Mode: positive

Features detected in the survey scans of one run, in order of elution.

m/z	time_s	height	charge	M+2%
626.561	992	2.4e1	-	-
556.583	992	1.9e1	-	-
518.459	992	1.6e1	-	-
638.659	992	3.6e1	-	-
521.488	992	2.5e1	-	-
668.624	992	2.2e1	-	-
143.966	992	1.9e1	-	-
702.706	992	1.7e1	-	-
627.196	992	1.5e1	-	-
541.558	992	1.5e1	-	-
578.563	993	4.7e1	-	-
577.546	993	3.7e1	-	-
630.605	993	3.0e1	-	-
324.329	993	2.5e1	-	-
564.558	993	4.9e1	-	-
563.536	993	2.5e1	-	-
633.626	993	2.3e1	-	-
742.716	993	2.1e1	-	-
415.305	993	1.9e1	-	-
709.495	993	1.3e1	-	-
149.936	993	9.3e0	-	-
551.532	994	3.1e1	-	-
273.171	994	2.4e1	-	-
445.318	994	2.4e1	-	-
250.185	994	1.2e1	-	-
567.580	994	2.6e1	-	-
568.472	994	2.3e1	-	-
716.699	994	2.3e1	-	-
217.107	994	2.0e1	-	-
722.726	994	1.8e1	-	-
658.515	994	1.5e1	-	-
662.650	995	3.9e1	-	-
607.611	995	3.5e1	-	-
546.496	995	2.5e1	-	-
561.511	995	2.2e1	-	-
313.237	995	2.2e1	-	-
570.601	995	2.2e1	-	-
661.645	995	2.1e1	-	-
243.891	995	1.4e1	-	-
646.635	995	4.4e1	-	-
487.374	995	2.7e1	-	-
686.654	995	2.2e1	-	-
720.739	995	1.8e1	-	-
173.087	995	1.0e1	-	-
579.568	996	3.5e1	-	-
536.514	996	3.1e1	-	-
560.513	996	2.8e1	-	-
549.527	996	2.4e1	-	-
698.642	996	2.2e1	-	-
545.479	996	2.0e1	-	-
684.629	996	2.0e1	-	-
327.252	996	1.8e1	-	-
542.579	996	1.8e1	-	-
514.543	996	1.6e1	-	-
500.522	996	1.6e1	-	-
750.544	996	1.3e1	-	-
557.484	996	1.3e1	-	-
645.605	996	3.0e1	-	-
529.424	996	3.0e1	-	-
509.485	996	1.6e1	-	-
140.999	996	1.4e1	-	-
136.030	996	1.4e1	-	-
660.641	997	3.2e1	-	-
520.489	997	3.1e1	-	-
597.609	997	3.1e1	-	-
674.666	997	3.1e1	-	-
522.501	997	2.9e1	-	-
584.620	997	2.3e1	-	-
143.966	997	2.0e1	-	-
719.560	997	1.8e1	-	-
523.501	997	1.6e1	-	-
751.527	997	1.6e1	-	-
717.716	997	1.4e1	-	-
129.994	997	1.2e1	-	-
610.636	998	3.2e1	-	-
664.679	998	3.0e1	-	-
539.529	998	2.4e1	-	-
728.701	998	2.0e1	-	-
558.494	998	1.8e1	-	-
572.533	998	1.7e1	-	-
129.989	998	1.3e1	-	-
186.991	998	9.1e0	-	-
622.627	998	4.3e1	-	-
537.522	998	2.4e1	-	-
625.655	998	2.0e1	-	-
507.471	998	1.6e1	-	-
314.243	998	1.0e1	-	-
512.515	999	2.9e1	-	-
485.388	999	2.5e1	-	-
613.540	999	2.4e1	-	-
586.525	999	2.2e1	-	-
496.483	999	2.2e1	-	-
542.571	999	1.8e1	-	-
112.092	999	1.5e1	-	-
494.474	999	1.4e1	-	-
575.533	999	2.2e1	-	-
551.533	1000	3.2e1	-	-
609.627	1000	2.5e1	-	-
167.038	1000	4.9e1	-	-
146.985	1000	4.9e1	-	-
554.575	1000	3.7e1	-	-
261.149	1000	3.5e1	-	-
647.631	1000	2.2e1	-	-
531.382	1000	1.9e1	-	-
424.362	1000	1.4e1	-	-
588.556	1001	3.4e1	-	-
401.295	1001	3.4e1	-	-
621.606	1001	3.2e1	-	-
601.546	1001	3.1e1	-	-
529.431	1001	1.9e1	-	-
559.502	1001	1.6e1	-	-
466.425	1001	1.0e1	-	-
620.622	1001	4.7e1	-	-
548.526	1001	3.0e1	-	-
635.633	1001	2.4e1	-	-
583.614	1001	2.3e1	-	-
784.604	1001	2.3e1	-	-
547.508	1001	2.1e1	-	-
639.661	1001	1.5e1	-	-
646.634	1002	4.8e1	-	-
182.193	1002	3.9e1	-	-
605.579	1002	3.4e1	-	-
536.529	1002	3.0e1	-	-
440.368	1002	1.4e1	-	-
471.357	1002	1.3e1	-	-
645.613	1003	2.9e1	-	-
629.572	1003	2.3e1	-	-
583.603	1003	2.2e1	-	-
521.484	1003	1.8e1	-	-
655.599	1003	1.7e1	-	-
228.205	1003	9.1e0	-	-
568.596	1003	4.7e1	-	-
562.546	1003	3.8e1	-	-
718.732	1003	2.1e1	-	-
473.340	1003	1.8e1	-	-
170.102	1003	1.7e1	-	-
409.282	1003	1.1e1	-	-
650.666	1004	4.5e1	-	-
406.337	1004	3.5e1	-	-
619.596	1004	3.4e1	-	-
112.017	1004	1.7e1	-	-
698.666	1004	1.7e1	-	-
505.447	1004	1.6e1	-	-
602.564	1004	4.1e1	-	-
607.593	1004	3.8e1	-	-
567.568	1004	3.0e1	-	-
508.492	1004	2.6e1	-	-
522.502	1004	2.6e1	-	-
706.700	1004	2.5e1	-	-
584.614	1004	2.0e1	-	-
665.695	1004	1.6e1	-	-
136.025	1004	1.4e1	-	-
479.432	1004	1.3e1	-	-
410.354	1004	1.3e1	-	-
660.644	1005	4.0e1	-	-
549.523	1005	2.8e1	-	-
619.461	1005	2.4e1	-	-
533.372	1005	1.7e1	-	-
494.462	1005	1.6e1	-	-
445.326	1005	2.8e1	-	-
597.616	1005	2.6e1	-	-
498.509	1005	1.8e1	-	-
371.300	1006	4.2e1	-	-
644.623	1006	3.4e1	-	-
577.550	1006	3.2e1	-	-
628.574	1006	3.1e1	-	-
102.092	1006	2.3e1	-	-
663.462	1006	2.3e1	-	-
641.576	1006	2.0e1	-	-
341.272	1006	2.0e1	-	-
402.306	1006	1.5e1	-	-
682.647	1006	1.5e1	-	-
568.584	1006	4.1e1	-	-
616.583	1006	3.7e1	-	-
357.268	1006	3.6e1	-	-
635.631	1006	3.2e1	-	-
652.666	1006	2.8e1	-	-
528.434	1006	2.3e1	-	-
102.127	1006	2.3e1	-	-
703.704	1006	1.2e1	-	-
457.351	1006	1.1e1	-	-
562.536	1007	3.9e1	-	-
688.674	1007	2.9e1	-	-
313.239	1007	2.7e1	-	-
642.617	1007	2.6e1	-	-
626.572	1007	1.9e1	-	-
704.706	1007	1.8e1	-	-
182.197	1007	4.2e1	-	-
595.603	1007	3.9e1	-	-
619.610	1007	2.8e1	-	-
539.536	1007	2.4e1	-	-
675.647	1007	2.2e1	-	-
480.461	1007	1.1e1	-	-
579.569	1008	4.0e1	-	-
593.583	1008	3.9e1	-	-
357.271	1008	3.8e1	-	-
624.648	1008	3.7e1	-	-
371.289	1008	3.7e1	-	-
399.318	1008	3.0e1	-	-
601.544	1008	3.0e1	-	-
663.670	1008	2.2e1	-	-
584.628	1008	2.1e1	-	-
558.507	1008	2.0e1	-	-
484.494	1008	1.9e1	-	-
533.490	1008	1.6e1	-	-
265.973	1008	1.2e1	-	-
648.650	1008	4.6e1	-	-
565.554	1008	3.7e1	-	-
553.548	1008	3.7e1	-	-
591.567	1008	3.6e1	-	-
658.521	1008	1.6e1	-	-
105.959	1008	1.1e1	-	-
554.564	1009	4.3e1	-	-
617.578	1009	3.2e1	-	-
598.658	1009	1.2e1	-	-
618.592	1009	4.8e1	-	-
674.656	1009	3.6e1	-	-
764.529	1009	2.2e1	-	-
543.131	1010	3.9e1	-	-
510.500	1010	2.8e1	-	-
558.109	1010	2.4e1	-	-
494.472	1010	2.0e1	-	-
261.135	1010	1.8e1	-	-
720.734	1010	1.6e1	-	-
569.587	1010	3.2e1	-	-
629.573	1010	2.7e1	-	-
217.111	1010	2.6e1	-	-
705.701	1010	1.8e1	-	-
639.684	1010	1.8e1	-	-
552.557	1011	4.2e1	-	-
557.105	1011	3.8e1	-	-
628.584	1011	3.1e1	-	-
706.716	1011	3.0e1	-	-
552.187	1011	3.0e1	-	-
607.610	1011	3.0e1	-	-
445.327	1011	2.5e1	-	-
625.652	1011	2.4e1	-	-
763.522	1011	1.8e1	-	-
495.448	1011	1.5e1	-	-
338.350	1011	4.8e1	-	-
632.619	1011	4.5e1	-	-
550.541	1011	4.4e1	-	-
588.557	1011	4.2e1	-	-
652.674	1011	2.9e1	-	-
560.527	1011	2.7e1	-	-
559.102	1011	1.7e1	-	-
673.661	1011	1.2e1	-	-
659.648	1011	1.2e1	-	-
540.559	1012	3.7e1	-	-
548.520	1012	3.3e1	-	-
572.512	1012	2.9e1	-	-
644.618	1012	3.4e1	-	-
539.544	1012	3.1e1	-	-
520.490	1012	2.4e1	-	-
555.468	1012	1.9e1	-	-
147.937	1012	1.4e1	-	-
182.194	1013	4.9e1	-	-
662.663	1013	4.5e1	-	-
535.495	1013	2.2e1	-	-
597.623	1013	2.2e1	-	-
679.703	1013	2.1e1	-	-
733.569	1013	1.9e1	-	-
443.352	1013	1.8e1	-	-
744.743	1013	1.8e1	-	-
612.643	1013	1.6e1	-	-
408.361	1013	1.0e1	-	-
358.274	1013	1.0e1	-	-
581.586	1013	3.6e1	-	-
563.534	1013	3.0e1	-	-
682.654	1013	2.1e1	-	-
559.497	1013	1.9e1	-	-
487.373	1013	1.9e1	-	-
355.286	1013	1.8e1	-	-
519.461	1013	1.4e1	-	-
790.622	1013	1.3e1	-	-
440.365	1013	1.2e1	-	-
105.958	1013	1.0e1	-	-
538.536	1014	3.9e1	-	-
551.533	1014	3.4e1	-	-
526.541	1014	3.1e1	-	-
617.579	1014	2.9e1	-	-
511.501	1014	2.5e1	-	-
631.603	1014	2.5e1	-	-
650.658	1014	4.4e1	-	-
602.571	1014	4.2e1	-	-
616.588	1014	3.7e1	-	-
666.678	1014	3.2e1	-	-
698.656	1014	2.2e1	-	-
429.329	1014	2.0e1	-	-
723.660	1014	2.0e1	-	-
129.993	1014	1.9e1	-	-
555.585	1014	1.5e1	-	-
543.457	1014	1.3e1	-	-
635.625	1015	3.6e1	-	-
607.597	1015	3.6e1	-	-
660.637	1015	3.5e1	-	-
575.402	1015	1.8e1	-	-
509.490	1015	1.6e1	-	-
493.462	1015	1.5e1	-	-
756.724	1015	1.3e1	-	-
492.461	1015	9.5e0	-	-
619.600	1015	3.1e1	-	-
586.542	1015	3.0e1	-	-
273.174	1015	2.4e1	-	-
696.660	1015	2.0e1	-	-
597.638	1015	1.7e1	-	-
527.548	1015	1.4e1	-	-
662.652	1016	4.4e1	-	-
357.266	1016	3.6e1	-	-
103.958	1016	2.0e1	-	-
661.649	1016	2.0e1	-	-
445.327	1016	3.4e1	-	-
672.643	1016	3.1e1	-	-
647.620	1016	3.1e1	-	-
399.306	1016	2.5e1	-	-
699.603	1016	1.7e1	-	-
557.470	1016	1.6e1	-	-
102.087	1016	1.6e1	-	-
639.660	1016	1.5e1	-	-
265.971	1016	1.5e1	-	-
304.980	1016	1.1e1	-	-
588.547	1017	3.9e1	-	-
563.526	1017	3.1e1	-	-
443.342	1017	2.3e1	-	-
136.026	1017	1.6e1	-	-
540.551	1017	4.7e1	-	-
576.557	1017	4.3e1	-	-
524.511	1017	3.2e1	-	-
522.503	1017	3.0e1	-	-
559.497	1017	2.0e1	-	-
147.937	1017	1.5e1	-	-
527.548	1017	1.4e1	-	-
605.587	1018	4.1e1	-	-
663.464	1018	2.6e1	-	-
670.633	1018	2.3e1	-	-
273.177	1018	2.1e1	-	-
407.327	1018	1.6e1	-	-
519.491	1018	1.1e1	-	-
609.610	1018	3.6e1	-	-
663.674	1018	2.8e1	-	-
546.502	1018	2.5e1	-	-
549.516	1018	2.5e1	-	-
496.484	1018	2.2e1	-	-
651.673	1018	2.0e1	-	-
689.695	1018	1.6e1	-	-
366.324	1018	1.2e1	-	-
621.615	1019	2.9e1	-	-
635.640	1019	2.0e1	-	-
748.774	1019	1.0e1	-	-
561.514	1019	2.3e1	-	-
489.351	1019	1.9e1	-	-
583.602	1020	2.7e1	-	-
685.448	1020	3.4e1	-	-
674.660	1020	3.3e1	-	-
170.102	1020	1.1e1	-	-
193.164	1021	4.2e1	-	-
175.154	1021	4.2e1	-	-
303.315	1021	3.3e1	-	-
211.171	1021	3.0e1	-	-
652.679	1021	2.7e1	-	-
146.988	1021	2.7e1	-	-
267.185	1021	2.2e1	-	-
598.513	1021	2.2e1	-	-
340.927	1021	2.0e1	-	-
374.316	1021	1.9e1	-	-
543.469	1021	1.5e1	-	-
443.349	1021	2.9e1	-	-
704.710	1021	2.8e1	-	-
656.621	1021	2.4e1	-	-
707.513	1021	1.5e1	-	-
394.330	1021	1.4e1	-	-
589.560	1022	2.2e1	-	-
597.513	1022	2.2e1	-	-
575.415	1022	1.7e1	-	-
933.537	1022	1.5e1	-	-
954.634	1022	3.6e1	-	-
672.642	1022	3.6e1	-	-
547.514	1022	2.4e1	-	-
494.481	1022	2.1e1	-	-
733.570	1022	2.0e1	-	-
557.486	1022	1.9e1	-	-
703.703	1022	1.5e1	-	-
621.629	1023	4.2e1	-	-
385.309	1023	3.1e1	-	-
584.611	1023	3.0e1	-	-
664.677	1023	4.6e1	-	-
540.559	1023	4.1e1	-	-
615.560	1023	3.4e1	-	-
721.557	1023	2.7e1	-	-
480.452	1023	1.5e1	-	-
853.465	1023	1.4e1	-	-
637.648	1024	3.7e1	-	-
399.317	1024	3.1e1	-	-
103.961	1024	2.7e1	-	-
714.693	1024	2.7e1	-	-
555.567	1024	2.3e1	-	-
556.582	1024	2.2e1	-	-
273.175	1024	2.2e1	-	-
531.465	1024	2.1e1	-	-
304.976	1024	1.3e1	-	-
